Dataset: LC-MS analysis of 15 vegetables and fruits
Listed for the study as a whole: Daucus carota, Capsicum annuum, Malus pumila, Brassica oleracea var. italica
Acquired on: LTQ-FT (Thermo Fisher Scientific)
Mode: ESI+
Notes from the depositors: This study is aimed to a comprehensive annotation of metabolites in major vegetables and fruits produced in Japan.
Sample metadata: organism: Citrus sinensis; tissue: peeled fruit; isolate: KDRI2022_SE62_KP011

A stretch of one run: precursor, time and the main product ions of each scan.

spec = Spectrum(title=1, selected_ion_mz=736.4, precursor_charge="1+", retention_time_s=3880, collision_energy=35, masses=np.array([300.3, 560.3, 282.5, 316.2, 718.4, 717.4, 657.5, 707.5, 487.2, 318.3, 698.0, 395.3, 453.3, 676.7]), heights=np.array([999, 473, 71, 67, 40, 39, 34, 33, 31, 29, 26, 26, 23, 23]))

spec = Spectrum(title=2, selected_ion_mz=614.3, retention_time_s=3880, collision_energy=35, masses=np.array([596.5, 567.7, 434.5, 542.1, 544.9, 293.9, 441.0, 553.6, 253.1, 305.5, 418.2, 368.4, 554.5, 309.2, 542.7, 614.4, 331.1, 597.6, 306.9, 281.1, 580.6, 447.5, 546.2, 513.3, 485.3, 463.2, 252.1, 577.8]), heights=np.array([999, 748, 478, 397, 384, 371, 350, 340, 335, 303, 283, 277, 273, 263, 262, 254, 253, 253, 253, 247, 246, 238, 237, 237, 211, 200, 191, 188]))

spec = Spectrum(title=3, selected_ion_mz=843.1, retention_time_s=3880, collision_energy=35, masses=np.array([824.5, 285.4, 732.0, 781.2, 316.2, 840.4, 312.5, 770.9, 825.2, 726.1, 681.4, 537.6, 481.7, 384.4, 767.6, 710.3, 448.2, 770.2, 798.4, 813.3, 720.6, 415.5, 772.7, 738.1, 638.3, 399.0, 517.1, 503.4]), heights=np.array([999, 727, 539, 517, 507, 483, 445, 396, 386, 375, 372, 327, 326, 302, 239, 236, 216, 215, 196, 185, 172, 150, 128, 125, 95, 89, 89, 89]))

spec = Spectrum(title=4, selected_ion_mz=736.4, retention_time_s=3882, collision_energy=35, masses=np.array([300.2, 560.4, 717.5, 261.1, 316.4, 282.2, 318.5, 718.5, 380.1, 579.1, 429.4, 488.9, 692.9, 317.5, 494.5, 727.2, 208.9, 700.2, 678.4]), heights=np.array([999, 742, 160, 145, 130, 107, 93, 62, 51, 47, 43, 39, 34, 32, 30, 26, 25, 25, 22]))

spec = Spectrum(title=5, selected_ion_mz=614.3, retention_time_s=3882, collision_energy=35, masses=np.array([596.3, 415.3, 561.0, 554.7, 307.2, 481.5, 261.3, 421.6, 380.9, 326.6, 384.2, 316.3, 575.2, 314.0, 376.2, 416.2, 597.4, 570.9, 318.6, 200.9, 469.6, 398.3, 338.5, 458.2, 381.6, 380.1, 267.2, 479.4]), heights=np.array([999, 336, 265, 262, 234, 225, 206, 200, 186, 169, 165, 165, 162, 147, 143, 142, 130, 126, 121, 121, 120, 118, 116, 115, 115, 112, 110, 109]))

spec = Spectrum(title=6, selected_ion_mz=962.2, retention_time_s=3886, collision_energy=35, masses=np.array([943.7, 781.4, 854.9, 903.9, 944.4, 478.4, 871.5, 904.6, 742.7, 902.7, 650.2, 705.0, 619.7]), heights=np.array([999, 249, 197, 164, 122, 110, 108, 104, 84, 77, 55, 55, 51]))

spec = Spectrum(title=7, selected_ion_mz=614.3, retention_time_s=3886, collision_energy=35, masses=np.array([596.5, 349.3, 297.2, 597.3, 595.5, 516.0, 468.1, 503.2, 568.9, 605.8, 455.3, 368.7, 552.7, 578.9, 434.0, 524.1, 568.1, 504.2, 489.6, 432.4, 429.4, 547.0, 437.5, 554.5, 522.5, 413.3, 571.4, 477.4]), heights=np.array([999, 418, 358, 287, 286, 278, 267, 207, 204, 195, 183, 181, 177, 165, 144, 141, 135, 134, 130, 125, 115, 114, 114, 111, 104, 101, 101, 96]))

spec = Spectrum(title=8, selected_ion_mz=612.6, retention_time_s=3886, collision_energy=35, masses=np.array([594.3, 568.2, 595.3, 401.2, 249.2, 177.3, 552.6, 501.1, 503.9, 576.6, 522.4, 589.0, 352.2, 335.4, 531.3, 248.2, 251.0, 538.6, 525.5, 482.7, 316.2, 419.2, 413.4, 304.3, 341.3, 574.4, 178.2, 558.5]), heights=np.array([999, 987, 648, 446, 342, 319, 283, 280, 276, 275, 274, 263, 249, 223, 213, 209, 206, 206, 202, 197, 192, 183, 170, 169, 166, 155, 147, 144]))

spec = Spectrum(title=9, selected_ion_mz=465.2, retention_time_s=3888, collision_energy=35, masses=np.array([447.4, 446.4, 407.3, 302.4, 405.5, 368.9, 307.1, 429.2, 293.3, 401.4, 428.3, 404.9, 402.2, 303.2, 331.3, 456.5, 423.0, 333.1, 361.0, 431.3, 325.3, 421.3, 345.2, 391.3, 323.3, 437.1, 347.3, 414.0]), heights=np.array([999, 881, 713, 468, 345, 296, 269, 252, 230, 205, 204, 203, 183, 178, 176, 162, 159, 143, 141, 139, 138, 138, 136, 129, 125, 121, 117, 112]))

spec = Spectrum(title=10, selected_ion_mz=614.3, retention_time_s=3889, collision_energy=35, masses=np.array([596.6, 568.5, 595.7, 590.6, 254.6, 397.3, 460.3, 511.3, 442.2, 349.4, 323.2, 466.3, 597.5, 353.6, 567.5, 432.9, 411.7, 399.2, 555.3, 453.6, 266.7, 578.3, 510.6, 392.4, 439.1, 306.6, 461.0, 358.6]), heights=np.array([999, 885, 748, 711, 639, 500, 466, 434, 419, 397, 371, 361, 308, 289, 275, 256, 228, 225, 194, 191, 184, 154, 152, 149, 143, 132, 128, 113]))

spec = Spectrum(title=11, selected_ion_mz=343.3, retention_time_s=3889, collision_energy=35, masses=np.array([325.2, 307.2]), heights=np.array([999, 41]))

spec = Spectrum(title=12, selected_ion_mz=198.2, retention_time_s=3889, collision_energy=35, masses=np.array([82.9, 96.9, 107.0, 120.9, 80.9, 180.0, 94.9, 110.9, 68.9, 92.9, 128.0, 114.0, 100.0, 78.8, 154.0, 125.0, 71.9, 66.9, 85.9, 163.1, 156.0, 70.8, 123.0, 108.9, 139.1, 135.0, 124.0, 84.9]), heights=np.array([999, 686, 567, 491, 435, 433, 428, 408, 406, 373, 304, 284, 248, 205, 188, 183, 178, 175, 170, 157, 141, 121, 115, 112, 108, 108, 92, 90]))

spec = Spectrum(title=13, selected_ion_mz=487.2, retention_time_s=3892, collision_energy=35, masses=np.array([443.3, 401.3]), heights=np.array([999, 82]))

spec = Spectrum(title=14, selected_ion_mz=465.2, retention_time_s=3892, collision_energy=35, masses=np.array([447.3, 405.3, 446.2, 407.4, 428.8, 403.1, 351.3, 419.5, 452.8, 347.2, 335.3, 333.2, 424.0, 302.7, 303.4, 305.0, 366.8, 391.5, 364.8, 377.4, 299.2, 302.0, 263.5, 291.2, 381.1, 207.2, 438.2, 376.7]), heights=np.array([999, 832, 816, 797, 621, 594, 507, 417, 318, 315, 299, 288, 267, 258, 252, 244, 236, 217, 217, 208, 200, 185, 167, 147, 144, 141, 126, 123]))

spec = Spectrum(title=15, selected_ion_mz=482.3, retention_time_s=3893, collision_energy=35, masses=np.array([472.8, 464.1, 465.2, 482.4, 362.4, 401.2, 320.1, 290.1, 272.2, 236.4, 444.1, 424.4, 382.4, 308.3, 438.0, 243.2, 361.2, 422.3, 451.1, 394.4, 419.5, 395.2, 402.4, 293.1, 342.3, 423.3, 365.1, 269.2]), heights=np.array([999, 920, 642, 490, 381, 346, 297, 284, 249, 219, 213, 213, 212, 206, 200, 197, 196, 195, 186, 183, 180, 170, 166, 164, 160, 149, 148, 146]))

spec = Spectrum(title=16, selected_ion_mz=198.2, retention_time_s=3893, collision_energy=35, masses=np.array([82.9, 97.0, 107.0, 121.0, 94.9, 68.8, 180.0, 80.9, 114.0, 92.9, 111.0, 100.0, 125.1, 128.0, 135.0, 78.9, 85.9, 71.9, 156.2, 163.1, 70.9, 142.0, 139.2, 152.0, 154.1, 66.8, 123.0, 85.1]), heights=np.array([999, 981, 751, 751, 668, 610, 597, 567, 430, 425, 421, 383, 303, 289, 238, 237, 228, 214, 194, 170, 158, 141, 137, 134, 130, 130, 125, 119]))

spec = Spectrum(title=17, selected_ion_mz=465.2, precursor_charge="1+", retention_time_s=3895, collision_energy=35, masses=np.array([447.4, 407.3, 428.4, 456.4, 446.1, 333.2, 421.1, 377.4, 277.3, 405.7, 443.1, 265.0, 237.0, 193.0, 422.9, 367.1, 177.3, 245.5, 217.2, 249.0, 349.4, 427.0, 365.3, 282.3, 419.6, 442.2, 323.2, 201.0]), heights=np.array([999, 764, 298, 286, 250, 235, 210, 185, 166, 163, 149, 138, 137, 127, 116, 108, 101, 100, 97, 95, 92, 89, 83, 70, 68, 68, 64, 64]))

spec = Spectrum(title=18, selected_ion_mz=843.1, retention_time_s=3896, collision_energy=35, masses=np.array([740.6, 825.7, 805.9, 568.1, 469.3, 824.0, 721.3, 768.5, 638.3, 786.9, 415.4, 325.3, 663.5, 631.0, 437.6, 754.6, 498.4, 248.1, 799.0, 493.4, 807.4, 623.9, 804.7, 451.5, 377.2, 603.9, 453.3, 745.4]), heights=np.array([999, 816, 592, 543, 536, 531, 474, 434, 392, 372, 358, 354, 342, 317, 309, 273, 270, 235, 225, 217, 211, 209, 167, 167, 161, 145, 143, 121]))

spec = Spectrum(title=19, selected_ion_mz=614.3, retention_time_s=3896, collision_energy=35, masses=np.array([596.2, 513.3, 555.1, 305.2, 534.8, 577.4, 270.2, 597.4, 422.4, 275.0, 542.5, 333.7, 554.3, 568.4, 286.4, 284.6, 476.0, 516.1, 406.1, 178.0, 498.0, 453.5, 381.4, 465.2, 298.0, 427.5, 514.9, 396.1]), heights=np.array([999, 860, 535, 418, 323, 316, 288, 263, 263, 261, 240, 227, 213, 209, 190, 187, 181, 169, 163, 161, 154, 149, 147, 142, 136, 135, 130, 127]))

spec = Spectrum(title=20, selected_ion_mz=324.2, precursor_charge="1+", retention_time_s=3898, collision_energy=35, masses=np.array([268.1, 212.0]), heights=np.array([999, 25]))

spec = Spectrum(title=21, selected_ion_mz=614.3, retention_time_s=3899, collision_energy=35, masses=np.array([596.2, 309.4, 597.1, 604.7, 434.3, 584.5, 578.1, 541.8, 394.4, 591.0, 349.5, 422.4, 473.4, 399.2, 412.4, 608.4, 306.4, 289.1, 273.0, 325.4, 212.6, 447.0, 231.0, 526.2, 177.1, 442.3, 510.1, 303.0]), heights=np.array([999, 762, 635, 577, 392, 378, 350, 288, 236, 227, 221, 214, 206, 202, 197, 195, 188, 175, 170, 166, 152, 150, 149, 146, 144, 140, 140, 127]))

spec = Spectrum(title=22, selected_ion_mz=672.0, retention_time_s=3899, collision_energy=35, masses=np.array([654.0, 627.4, 567.3, 612.6, 652.9, 519.0, 413.2, 571.5, 626.2, 491.2, 415.2, 279.4, 474.2, 399.3, 408.8, 509.3, 283.1, 613.5, 427.4, 476.3, 209.1, 555.3, 579.5, 286.2, 425.2, 311.4, 347.2, 352.3]), heights=np.array([999, 993, 916, 834, 815, 785, 782, 684, 654, 634, 632, 568, 539, 524, 468, 459, 444, 430, 423, 418, 415, 408, 401, 398, 372, 358, 350, 349]))

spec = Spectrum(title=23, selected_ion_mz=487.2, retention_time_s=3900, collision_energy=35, masses=np.array([443.3, 401.3]), heights=np.array([999, 57]))

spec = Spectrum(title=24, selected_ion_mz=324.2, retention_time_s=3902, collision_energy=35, masses=np.array([268.1, 212.1]), heights=np.array([999, 32]))

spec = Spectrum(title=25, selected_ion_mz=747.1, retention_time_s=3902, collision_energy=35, masses=np.array([539.5, 728.6, 585.0, 682.5, 589.6, 291.1, 700.3, 587.3, 702.5, 705.7, 399.4, 512.8, 456.5, 659.4, 215.9, 583.5, 482.3, 651.3, 345.4, 660.5, 337.1, 658.4, 726.1, 729.5, 639.1, 715.7, 600.6, 711.3]), heights=np.array([999, 699, 658, 509, 508, 497, 494, 461, 413, 394, 387, 378, 371, 370, 362, 361, 348, 345, 345, 339, 251, 236, 230, 217, 173, 156, 148, 132]))

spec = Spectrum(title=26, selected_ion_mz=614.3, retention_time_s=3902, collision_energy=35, masses=np.array([596.4, 599.1, 375.7, 510.5, 561.4, 597.4, 533.1, 433.8, 591.2, 294.1, 568.0, 396.3, 605.2, 395.3, 442.5, 448.6, 298.2, 359.1, 556.4, 592.9, 291.5, 526.2, 384.3, 571.2, 613.9, 456.1, 554.2, 420.5]), heights=np.array([999, 750, 553, 343, 301, 296, 293, 282, 263, 261, 259, 254, 242, 221, 210, 203, 202, 191, 185, 185, 182, 178, 164, 161, 155, 147, 138, 137]))

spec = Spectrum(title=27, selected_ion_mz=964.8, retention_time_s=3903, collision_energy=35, masses=np.array([712.2, 566.3, 920.5, 634.5, 762.2, 918.8, 965.2, 753.1, 802.1, 463.9, 349.3, 922.5]), heights=np.array([999, 800, 747, 741, 695, 503, 503, 341, 193, 179, 120, 106]))

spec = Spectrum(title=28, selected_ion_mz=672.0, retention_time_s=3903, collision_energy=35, masses=np.array([645.8, 583.5, 465.1, 611.3, 623.3, 508.9, 497.4, 404.7, 484.8, 368.5, 359.3, 290.8, 604.4, 450.1, 473.3, 335.1, 653.3, 521.7, 616.1, 608.3, 351.0, 466.4, 324.2, 474.6, 435.3, 373.1, 353.3, 468.2]), heights=np.array([999, 534, 494, 370, 366, 360, 327, 312, 301, 290, 278, 260, 257, 255, 248, 234, 227, 217, 216, 210, 203, 195, 192, 190, 181, 176, 168, 167]))

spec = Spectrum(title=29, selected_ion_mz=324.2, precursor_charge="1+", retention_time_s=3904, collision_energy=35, masses=np.array([268.1, 212.0, 306.2]), heights=np.array([999, 33, 24]))

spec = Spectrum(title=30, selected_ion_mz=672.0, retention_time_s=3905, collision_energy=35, masses=np.array([450.2, 653.4, 249.2, 536.4, 524.3, 597.6, 567.1, 425.4, 522.8, 491.0, 657.1, 586.1, 610.9, 594.3, 473.4, 558.9, 645.7, 635.9, 557.4, 542.4, 611.5, 635.2, 566.2, 474.4, 265.2, 671.7, 455.4, 612.5]), heights=np.array([999, 914, 681, 500, 344, 334, 321, 293, 282, 258, 240, 233, 205, 200, 199, 181, 181, 178, 175, 168, 156, 156, 154, 147, 146, 145, 143, 130]))

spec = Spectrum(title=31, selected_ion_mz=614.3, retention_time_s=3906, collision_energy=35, masses=np.array([527.0, 556.3, 597.3, 595.6, 527.6, 504.5, 321.9, 442.4, 318.2, 477.5, 383.4, 341.4, 419.1, 408.5, 466.2, 510.3, 307.9, 414.2, 433.5, 586.3, 393.4, 391.1, 596.4, 356.1, 305.4, 461.8, 220.2, 467.8]), heights=np.array([999, 855, 817, 649, 632, 429, 411, 400, 382, 350, 300, 293, 293, 283, 279, 268, 261, 261, 260, 256, 251, 236, 233, 227, 227, 224, 204, 199]))

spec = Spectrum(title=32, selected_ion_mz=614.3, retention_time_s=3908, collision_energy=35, masses=np.array([596.5, 571.2, 480.6, 302.0, 570.5, 500.8, 413.4, 550.7, 537.6, 569.6, 267.3, 554.8, 578.2, 430.3, 198.3, 449.9, 597.2, 497.2, 553.3, 488.4, 349.4, 338.8, 567.8, 255.1, 515.4, 516.5, 336.3, 591.6]), heights=np.array([999, 327, 274, 252, 192, 184, 173, 168, 166, 153, 149, 143, 141, 134, 130, 127, 125, 106, 101, 93, 91, 90, 89, 85, 78, 74, 70, 66]))

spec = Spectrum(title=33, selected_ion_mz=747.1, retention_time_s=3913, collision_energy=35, masses=np.array([728.5, 465.2, 699.1, 450.9, 483.0, 355.0, 673.3, 464.4, 468.3, 516.3, 606.6, 351.5, 342.4, 708.9, 357.1, 632.4, 567.9, 341.1, 559.4, 692.7, 617.3, 349.2, 729.5, 635.5, 429.4, 473.9, 565.0, 286.1]), heights=np.array([999, 473, 352, 288, 250, 243, 214, 209, 206, 201, 190, 182, 172, 160, 151, 148, 141, 137, 135, 133, 124, 122, 114, 110, 108, 95, 88, 88]))

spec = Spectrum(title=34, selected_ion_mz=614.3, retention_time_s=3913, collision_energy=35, masses=np.array([571.4, 596.2, 501.2, 500.2, 597.3, 570.6, 578.5, 529.2, 433.3, 266.0, 505.4, 456.1, 396.2, 583.3, 605.1, 584.9, 581.1, 523.7, 614.6, 294.2, 329.1, 335.5, 577.3, 541.0, 575.2, 569.7, 475.4, 339.7]), heights=np.array([999, 380, 357, 268, 253, 241, 216, 200, 187, 161, 150, 144, 119, 110, 98, 95, 95, 94, 93, 91, 86, 82, 82, 81, 79, 73, 71, 69]))

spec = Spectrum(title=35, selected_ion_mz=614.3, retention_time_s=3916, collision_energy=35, masses=np.array([571.4, 433.3, 529.3, 286.2, 597.4, 595.8, 432.5, 596.5, 259.3, 285.2, 570.3, 356.3, 417.4, 418.4, 528.2, 355.1, 501.3, 188.0, 556.6, 266.1, 239.2, 512.0, 267.0, 294.1, 441.5, 189.3, 327.4, 329.1]), heights=np.array([999, 509, 491, 393, 367, 366, 302, 296, 244, 239, 183, 180, 163, 160, 150, 145, 141, 134, 122, 116, 115, 110, 109, 107, 106, 104, 99, 93]))

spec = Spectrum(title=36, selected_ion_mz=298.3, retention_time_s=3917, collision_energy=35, masses=np.array([280.2]), heights=np.array([999]))

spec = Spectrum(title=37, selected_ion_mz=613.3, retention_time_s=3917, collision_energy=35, masses=np.array([570.3, 432.2, 285.1, 528.3, 355.2, 266.0, 595.3, 259.1, 417.2, 500.3, 596.2, 585.4, 293.2, 329.2, 404.5, 455.3, 319.1, 594.3, 447.0, 577.3, 238.2, 302.3, 339.1, 508.9, 309.3, 406.3, 583.3, 525.4]), heights=np.array([999, 486, 414, 385, 283, 260, 249, 241, 217, 183, 140, 98, 89, 85, 71, 55, 47, 44, 43, 42, 41, 41, 39, 33, 31, 31, 29, 29]))

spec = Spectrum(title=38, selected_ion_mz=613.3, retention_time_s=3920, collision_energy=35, masses=np.array([570.3, 432.2, 528.3, 285.2, 500.3, 355.3, 596.3, 266.0, 259.2, 595.2, 585.4, 417.2, 329.2, 319.2, 238.1, 188.2, 293.2, 447.1, 265.1, 309.2, 181.9, 302.2, 339.0, 404.3, 455.2, 208.1, 365.3, 457.5]), heights=np.array([999, 598, 411, 378, 262, 259, 257, 219, 187, 174, 167, 158, 78, 74, 69, 64, 61, 57, 54, 44, 42, 41, 41, 34, 30, 27, 21, 21]))

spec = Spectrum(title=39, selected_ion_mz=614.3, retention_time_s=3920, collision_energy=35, masses=np.array([571.2, 432.2, 285.2, 433.3, 597.2, 570.1, 529.2, 286.2, 265.9, 356.3, 259.2, 596.1, 501.3, 355.2, 267.0, 418.4, 586.2, 417.5, 528.3, 500.3, 260.2, 329.1, 293.1, 238.1, 302.1, 330.3, 309.1, 182.1]), heights=np.array([999, 578, 570, 433, 392, 365, 356, 310, 273, 244, 231, 224, 215, 205, 184, 177, 174, 156, 150, 149, 121, 120, 109, 78, 67, 65, 62, 59]))

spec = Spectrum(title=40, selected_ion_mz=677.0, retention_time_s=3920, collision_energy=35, masses=np.array([659.4, 658.2, 616.2, 298.2, 666.9, 445.0, 436.3, 641.4, 585.5, 374.7, 358.3, 503.6, 432.2, 514.7, 617.7, 499.0, 405.0, 299.5, 589.8, 311.5, 496.1, 529.3, 268.2, 652.9, 373.2, 501.3, 545.6, 403.2]), heights=np.array([999, 542, 268, 248, 212, 169, 162, 148, 127, 122, 120, 113, 103, 92, 87, 83, 80, 78, 73, 73, 73, 65, 63, 62, 61, 61, 57, 57]))

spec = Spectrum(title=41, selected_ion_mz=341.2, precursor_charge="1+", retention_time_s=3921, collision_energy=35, masses=np.array([325.3, 307.3]), heights=np.array([999, 31]))

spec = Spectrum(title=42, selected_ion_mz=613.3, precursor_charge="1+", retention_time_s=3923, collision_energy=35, masses=np.array([570.3, 285.2, 432.2, 528.2, 500.4, 266.0, 259.2, 417.3, 596.3, 355.2, 595.3, 188.1, 293.2, 585.4, 329.2, 455.3, 238.0, 302.1, 309.2, 182.0, 447.2, 319.3, 242.2, 361.1, 268.2]), heights=np.array([999, 567, 480, 365, 300, 273, 210, 206, 203, 158, 127, 87, 86, 80, 75, 57, 57, 53, 45, 42, 42, 36, 31, 25, 22]))

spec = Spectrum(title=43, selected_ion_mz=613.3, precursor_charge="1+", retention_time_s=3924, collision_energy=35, masses=np.array([571.3, 433.2, 529.3, 432.2, 285.2, 596.5, 501.3, 286.1, 597.4, 570.3, 355.3, 418.3, 528.3, 259.2, 266.0, 267.1, 238.0, 260.2, 356.2, 294.2, 595.6, 586.3, 417.3, 293.2, 585.3, 330.3, 320.2, 500.2]), heights=np.array([999, 361, 358, 344, 317, 278, 261, 249, 220, 216, 201, 188, 188, 171, 156, 151, 123, 103, 90, 77, 69, 67, 62, 55, 51, 41, 40, 37]))

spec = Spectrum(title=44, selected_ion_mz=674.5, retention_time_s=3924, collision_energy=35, masses=np.array([281.2, 625.8, 656.1, 620.7, 575.2, 628.3, 644.0, 323.0, 293.1, 657.6, 297.2, 205.0, 216.0, 631.0, 554.0, 568.7, 352.5, 410.2, 486.3, 301.5, 277.0, 671.6, 507.2, 598.4, 615.7, 417.5, 656.9, 632.7]), heights=np.array([999, 681, 671, 593, 588, 525, 525, 439, 432, 423, 416, 414, 340, 326, 325, 322, 320, 312, 296, 281, 281, 271, 247, 245, 237, 227, 193, 174]))

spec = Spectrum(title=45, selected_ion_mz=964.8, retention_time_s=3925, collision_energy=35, masses=np.array([802.3, 770.8, 928.1, 405.3, 862.2, 849.5, 905.8, 885.3, 863.3, 765.1, 421.2]), heights=np.array([999, 912, 810, 660, 597, 491, 491, 470, 406, 346, 342]))

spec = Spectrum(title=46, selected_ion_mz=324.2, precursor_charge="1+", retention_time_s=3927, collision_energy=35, masses=np.array([268.2, 212.1]), heights=np.array([999, 42]))

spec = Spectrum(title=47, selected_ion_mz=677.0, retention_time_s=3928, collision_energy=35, masses=np.array([591.2, 659.3, 658.6, 431.0, 648.4, 547.3, 645.2, 551.3, 339.2, 644.6, 579.3, 647.3, 596.2, 507.0, 632.9, 376.4, 661.6, 267.3, 452.5, 469.3, 640.3, 535.4, 351.2, 275.1, 566.3, 313.3, 631.4, 355.1]), heights=np.array([999, 914, 772, 768, 764, 561, 552, 539, 481, 436, 417, 417, 405, 382, 310, 283, 282, 280, 278, 265, 263, 244, 244, 235, 232, 225, 219, 214]))

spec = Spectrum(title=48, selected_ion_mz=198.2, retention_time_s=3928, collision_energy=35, masses=np.array([96.9, 82.9, 121.0, 180.1, 80.8, 94.9, 106.9, 68.8, 111.0, 92.9, 99.9, 128.0, 113.9, 86.0, 72.0, 78.9, 70.9, 153.9, 163.1, 156.1, 66.9, 125.0, 109.0, 170.0, 124.2, 109.9, 122.9, 142.0]), heights=np.array([999, 996, 579, 570, 554, 542, 482, 467, 415, 379, 373, 361, 281, 247, 227, 214, 207, 190, 188, 186, 179, 149, 125, 114, 112, 101, 101, 96]))

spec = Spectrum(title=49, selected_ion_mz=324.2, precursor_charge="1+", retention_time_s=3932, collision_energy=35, masses=np.array([268.1, 212.2]), heights=np.array([999, 32]))

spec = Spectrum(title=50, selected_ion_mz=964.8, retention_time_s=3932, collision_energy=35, masses=np.array([940.6, 395.1, 744.4, 879.1, 855.0, 546.1, 720.5, 481.1]), heights=np.array([999, 986, 787, 775, 500, 488, 417, 389]))

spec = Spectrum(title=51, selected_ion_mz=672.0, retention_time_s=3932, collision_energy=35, masses=np.array([653.0, 654.7, 611.3, 567.3, 542.7, 626.9, 449.2, 509.5, 411.2, 599.2, 296.2, 444.3, 307.3, 614.2, 223.2, 671.8, 357.1, 583.1, 530.3, 557.6, 651.1, 311.6, 325.8, 465.5, 639.1, 442.4, 439.1, 422.2]), heights=np.array([999, 806, 717, 706, 655, 635, 603, 508, 453, 323, 263, 239, 233, 227, 222, 221, 217, 212, 203, 197, 196, 185, 184, 183, 180, 177, 172, 168]))
